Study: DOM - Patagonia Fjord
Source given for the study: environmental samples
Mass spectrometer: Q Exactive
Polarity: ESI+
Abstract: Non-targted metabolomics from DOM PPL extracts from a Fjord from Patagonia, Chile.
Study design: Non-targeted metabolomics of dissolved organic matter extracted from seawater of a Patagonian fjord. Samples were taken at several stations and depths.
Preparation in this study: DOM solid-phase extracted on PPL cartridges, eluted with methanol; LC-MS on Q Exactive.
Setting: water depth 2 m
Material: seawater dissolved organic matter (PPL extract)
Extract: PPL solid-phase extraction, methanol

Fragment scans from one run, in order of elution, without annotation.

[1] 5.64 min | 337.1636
**dominant [> 50 %]** 337.1621
**minor [5–20 %]** 93.0699, 95.0492, 99.0440, 107.0856, 109.0648, 123.0804, 135.0804, 149.0962, 153.0910, 273.1485, 301.1434, 301.1801, 319.1534, 319.1898
**trace [≤ 5 %]** 119.0855, 133.1012, 145.1012, 157.1012, 159.1168, 165.0912, 286.0099

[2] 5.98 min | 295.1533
**dominant [> 50 %]** 295.1519
**minor [5–20 %]** 93.0699, 95.0491, 99.0440, 107.0855, 109.0648, 111.0804, 119.0855, 123.0804, 125.0960, 135.0804, 147.0804, 149.0961, 153.0909, 161.0960, 167.1066, 175.1118, 177.0906, 203.1064, 217.1219, 235.1311, 277.1433

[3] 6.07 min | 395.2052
**dominant [> 50 %]** 395.2041
**minor [5–20 %]** 85.0649, 93.0699, 95.0491, 95.0855, 99.0440, 107.0855, 109.0648, 111.0804, 119.0855, 123.0804, 125.0961, 127.0753, 133.1011, 135.0804, 149.0961, 151.0752, 153.0912, 159.1170, 165.0910, 333.2038, 377.1941

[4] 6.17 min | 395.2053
**dominant [> 50 %]** 395.2041
**minor [5–20 %]** 85.0649, 93.0699, 95.0492, 95.0855, 99.0441, 107.0855, 109.0648, 111.0804, 119.0854, 123.0804, 125.0961, 127.0753, 133.1011, 135.0804, 145.1011, 149.0961, 151.0754, 153.0910, 157.1013, 159.1168, 165.0910

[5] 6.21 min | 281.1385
**dominant [> 50 %]** 99.0440, 281.1364
**minor [5–20 %]** 83.0493, 93.0699, 95.0492, 107.0855, 109.0648, 111.0804, 127.0753, 135.0803, 145.1011, 149.0961, 153.0910, 161.0961, 171.1168, 173.0960, 185.1323, 189.1273, 191.1065, 213.1273, 231.1379, 249.1103

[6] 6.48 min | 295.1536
**dominant [> 50 %]** 295.1519
**major [20–50 %]** 99.0440, 109.0648, 123.0804, 125.0960, 167.1067, 277.1435
**minor [5–20 %]** 93.0699, 95.0492, 95.0855, 107.0856, 111.0804, 119.0856, 125.0597, 133.1011, 135.0804, 139.0753, 149.0961, 153.0910, 175.1117, 203.1064, 217.1223

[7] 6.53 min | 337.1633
**dominant [> 50 %]** 337.1623
**minor [5–20 %]** 85.0649, 93.0699, 95.0491, 95.0855, 99.0440, 107.0856, 109.0648, 119.0855, 123.0804, 133.1011, 135.0804, 145.1012, 149.0961, 159.1170, 161.0961, 165.0910, 221.1151, 259.1329, 273.1485, 319.1537, 319.1899

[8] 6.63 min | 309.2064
**dominant [> 50 %]** 93.0699, 99.0440, 107.0855, 109.0648, 111.0804, 123.0803, 125.0960, 133.1011, 135.0803, 291.1572
**major [20–50 %]** 95.0491, 95.0855, 97.0648, 115.0753, 119.0854, 121.1011, 145.1011, 149.0960, 153.0910, 165.0910, 175.1117, 217.1221

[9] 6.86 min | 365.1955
**dominant [> 50 %]** 365.1937
**minor [5–20 %]** 85.0649, 95.0492, 99.0441, 109.0648, 123.0804, 135.0803, 149.0962, 165.0910, 329.1746, 347.1850
**trace [≤ 5 %]** 93.0699, 105.0699, 107.0856, 111.0805, 119.0855, 133.1011, 145.1011, 151.0755, 157.1011, 161.0961, 347.1480

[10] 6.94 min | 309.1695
**dominant [> 50 %]** 309.1677
**major [20–50 %]** 109.0649
**minor [5–20 %]** 91.0543, 93.0700, 95.0492, 99.0441, 105.0699, 107.0856, 111.0805, 119.0856, 121.1012, 123.0804, 135.0804, 139.0754, 145.1012, 149.0962, 161.0962, 165.0911, 231.1380, 249.1486, 277.1422, 291.1590

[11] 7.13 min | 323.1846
**dominant [> 50 %]** 323.1832
**major [20–50 %]** 305.1737
**minor [5–20 %]** 85.0649, 93.0699, 95.0492, 95.0855, 99.0441, 105.0699, 107.0856, 109.0648, 111.0804, 119.0855, 123.0804, 133.1012, 135.0804, 145.1012, 149.0960, 151.0754, 159.1168, 161.0962, 165.0910, 287.1640

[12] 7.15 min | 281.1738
**dominant [> 50 %]** 281.1725
**minor [5–20 %]** 93.0699, 99.0441, 99.0805, 105.0699, 107.0856, 109.0648, 119.0855, 123.0804, 125.0961, 133.1012, 135.0804, 145.1012, 153.0911, 159.1169, 161.0961, 175.1118, 189.0910, 189.1274, 203.1066, 221.1171, 263.1643

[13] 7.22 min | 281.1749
**dominant [> 50 %]** 125.0961, 281.1727
**minor [5–20 %]** 99.0441, 107.0855, 109.0648, 123.0804, 135.0804, 183.1017, 221.1172
**trace [≤ 5 %]** 93.0699, 95.0856, 119.0855, 121.1011, 133.1011, 145.1012, 149.0962, 153.0910, 161.0961, 165.0910, 189.1274, 203.1065, 263.1642

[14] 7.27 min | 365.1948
**dominant [> 50 %]** 365.1938
**minor [5–20 %]** 85.0649, 95.0492, 99.0441, 107.0855, 109.0648, 119.0855, 123.0804, 135.0804, 149.0961, 165.0910, 305.1368, 329.1745, 347.1850
**trace [≤ 5 %]** 93.0699, 95.0855, 101.0597, 145.1012, 151.0753, 161.0959, 183.1015, 287.1641

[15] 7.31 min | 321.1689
**dominant [> 50 %]** 321.1676
**minor [5–20 %]** 93.0699, 95.0492, 95.0856, 99.0441, 107.0855, 109.0649, 111.0805, 119.0855, 121.1012, 123.0804, 135.0804, 145.1011, 165.0911, 173.0962, 175.1119, 243.1380, 261.1109, 261.1485, 275.1636, 285.1486, 303.1588

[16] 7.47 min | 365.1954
**dominant [> 50 %]** 365.1938
**minor [5–20 %]** 85.0649, 99.0441, 109.0648, 123.0804, 135.0804, 145.1011, 149.0962, 165.0910, 321.2030, 333.1678, 347.1852
**trace [≤ 5 %]** 93.0700, 95.0492, 95.0855, 107.0855, 111.0804, 119.0855, 121.0648, 125.0598, 125.0961, 133.1011

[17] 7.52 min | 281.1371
**dominant [> 50 %]** 281.1365
**major [20–50 %]** 135.0804
**minor [5–20 %]** 93.0699, 99.0440, 107.0855, 109.0648, 111.0805, 119.0855, 123.0804, 145.1012, 153.0910, 159.1169, 161.0962, 171.1169, 173.0961, 185.1324, 189.1273, 203.1431, 221.1171, 231.1380, 249.1487, 263.1642

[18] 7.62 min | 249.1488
**dominant [> 50 %]** 249.1471
**major [20–50 %]** 95.0492, 189.1274, 231.1380
**minor [5–20 %]** 99.0441, 107.0855, 109.0648, 119.0855, 121.0648, 123.0804, 133.1012, 145.1012, 147.0805, 161.0962, 171.1169, 173.0961, 175.1118, 189.0911, 191.1068, 203.1432, 207.1380, 213.1275

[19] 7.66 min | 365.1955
**dominant [> 50 %]** 365.1938
**minor [5–20 %]** 99.0441, 109.0648, 123.0804, 135.0804, 277.1796, 321.2031, 333.1679, 347.1853
**trace [≤ 5 %]** 85.0649, 93.0700, 95.0492, 95.0856, 99.0805, 107.0856, 119.0856, 125.0598, 145.1013, 149.0962, 161.0961, 165.0912, 329.1745

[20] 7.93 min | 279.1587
**dominant [> 50 %]** 279.1574
**major [20–50 %]** 165.0892, 261.1487
**minor [5–20 %]** 109.0649, 119.0856, 123.0417, 123.0804, 133.1012, 135.0805, 145.1012, 147.0805, 151.0754, 159.1170, 161.0962, 163.1118, 187.1118, 201.1275, 205.1224, 219.1377, 229.1224, 233.1537, 247.1331

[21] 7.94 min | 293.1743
**dominant [> 50 %]** 293.1727
**major [20–50 %]** 123.0804, 275.1634
**minor [5–20 %]** 93.0699, 99.0440, 105.0699, 107.0855, 109.0648, 119.0854, 133.1011, 135.0803, 145.1011, 149.0961, 159.0804, 165.0910, 173.0961, 201.0908, 205.1564, 215.1073, 215.1428, 233.1169, 261.1122

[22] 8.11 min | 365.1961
**dominant [> 50 %]** 365.1938
**major [20–50 %]** 99.0441
**minor [5–20 %]** 85.0649, 93.0699, 95.0492, 95.0856, 107.0856, 109.0648, 119.0856, 121.0649, 123.0804, 125.0960, 133.1011, 135.0804, 139.0752, 145.1012, 149.0963, 159.1169, 161.0962, 165.0910, 175.1118, 347.1852

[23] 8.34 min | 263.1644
**dominant [> 50 %]** 263.1621
**major [20–50 %]** 201.1636
**minor [5–20 %]** 105.0698, 107.0855, 109.0648, 119.0855, 121.1012, 123.0803, 133.1011, 135.0803, 137.0961, 145.1011, 149.0962, 157.1012, 159.1169, 161.0961, 175.1117, 189.0910, 203.1065, 203.1430, 245.1172, 245.1537

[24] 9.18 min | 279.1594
**dominant [> 50 %]** 279.1575
**minor [5–20 %]** 93.0700, 107.0856, 109.0649, 109.1013, 119.0855, 121.0649, 121.1012, 123.0805, 125.0961, 135.0805, 137.0962, 145.1013, 159.1170, 163.1118, 173.1326, 201.1274, 219.1381, 233.1537, 247.1698, 261.1490, 261.1852

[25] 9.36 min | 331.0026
**dominant [> 50 %]** 98.9842
**minor [5–20 %]** 174.9922, 176.9891
**trace [≤ 5 %]** 100.9885

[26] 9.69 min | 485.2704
**dominant [> 50 %]** 285.2426
**major [20–50 %]** 139.0155
**minor [5–20 %]** 95.0856, 213.0523, 405.2401
**trace [≤ 5 %]** 81.0701, 85.1013, 98.9842, 109.1013, 121.0684, 123.1168, 177.0312, 195.0416, 201.0345, 211.2057

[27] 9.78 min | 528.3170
**dominant [> 50 %]** 82.0654, 85.0649, 87.0806, 93.0700, 95.0492, 95.0856, 99.0441, 105.0700, 107.0856, 109.0649, 119.0856, 121.1013, 123.0806, 131.0857, 133.1013, 135.0805, 145.1012, 149.0963, 159.1169, 173.1326, 215.1795, 492.3122

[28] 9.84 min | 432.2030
**dominant [> 50 %]** 432.2026
**minor [5–20 %]** 81.0701, 85.0650, 93.0700, 95.0493, 95.0856, 99.0441, 107.0857, 109.0649, 111.0804, 119.0856, 121.1013, 123.0805, 133.1012, 135.0804, 149.0961, 151.0758, 159.1172, 165.0911, 167.1066, 183.1017, 345.9768

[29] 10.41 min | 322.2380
**dominant [> 50 %]** 81.0701, 85.1013, 89.0597, 93.0699, 95.0856, 97.1013, 107.0858, 109.1012, 111.0805, 121.0649, 121.1012, 123.0804, 135.0806, 151.0966, 157.1223, 278.1901, 287.2014, 304.2345, 305.1750, 305.2115
**major [20–50 %]** 123.1167, 149.1329

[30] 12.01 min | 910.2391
**dominant [> 50 %]** 91.0575, 285.0095, 299.0614, 355.0701, 357.0680, 359.0289
**major [20–50 %]** 167.0556, 223.0632, 225.0423, 286.0095, 287.0074, 300.0626, 301.0599, 356.0710, 360.0292, 361.0261, 371.1026
**minor [5–20 %]** 114.0735, 281.0508, 429.0888, 430.0882, 431.0871

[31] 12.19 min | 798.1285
**dominant [> 50 %]** 223.0634, 225.0434, 241.0005, 277.0215, 285.0096, 299.0622
**major [20–50 %]** 91.0577, 167.0556, 186.9717, 223.0352, 259.0104, 355.0716, 392.9980, 541.0352, 559.0458
**minor [5–20 %]** 205.0684, 268.9770, 281.0520, 467.0155, 485.0252, 543.0120, 763.0930

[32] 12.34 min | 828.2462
**dominant [> 50 %]** 91.0575, 167.0557, 299.0620, 359.0286, 418.9955
**major [20–50 %]** 131.0525, 149.0450, 225.0437, 239.0953, 285.0107, 344.9761, 415.0354, 420.9936, 460.9523
**minor [5–20 %]** 207.0872, 223.0641, 263.0955, 355.0704, 400.9867, 475.0040, 478.9640, 489.0578

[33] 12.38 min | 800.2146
**dominant [> 50 %]** 91.0575, 167.0556, 223.0639, 225.0435, 299.0620, 359.0286
**major [20–50 %]** 149.0450, 285.0099, 344.9768, 355.0702, 357.0497, 415.0370
**minor [5–20 %]** 145.0317, 227.0220, 242.9971, 261.0089, 371.1010, 418.9972, 431.0678, 475.0038, 543.0325, 617.0496

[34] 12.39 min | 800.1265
**dominant [> 50 %]** 91.0575, 223.0640, 225.0434, 299.0620, 359.0289, 415.0371
**major [20–50 %]** 167.0556, 285.0099, 344.9768, 355.0705, 357.0492, 418.9959
**minor [5–20 %]** 145.0316, 149.0450, 227.0220, 239.0950, 261.0084, 371.1022, 427.0554, 475.0043, 543.0316, 617.0530

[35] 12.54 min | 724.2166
**dominant [> 50 %]** 351.0571, 425.0757
**major [20–50 %]** 217.0714, 393.1041, 499.0946
**minor [5–20 %]** 91.0577, 225.0431, 299.0622, 467.1221
**trace [≤ 5 %]** 117.0912, 160.9738, 161.0632, 167.0559, 223.0640, 285.0094, 291.0913, 541.1415, 573.1139

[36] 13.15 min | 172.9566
**dominant [> 50 %]** 122.0193, 149.9405, 150.0142
**major [20–50 %]** 90.9033, 131.9299, 132.0036
**minor [5–20 %]** 99.0033
**trace [≤ 5 %]** 104.0086, 108.9137, 145.0352, 167.9509, 172.9563

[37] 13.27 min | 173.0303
**dominant [> 50 %]** 122.0193, 150.0143
**major [20–50 %]** 132.0036
**minor [5–20 %]** 90.9033, 99.0034, 131.9298, 149.9406
**trace [≤ 5 %]** 97.0078, 104.0086, 145.0356, 173.0305
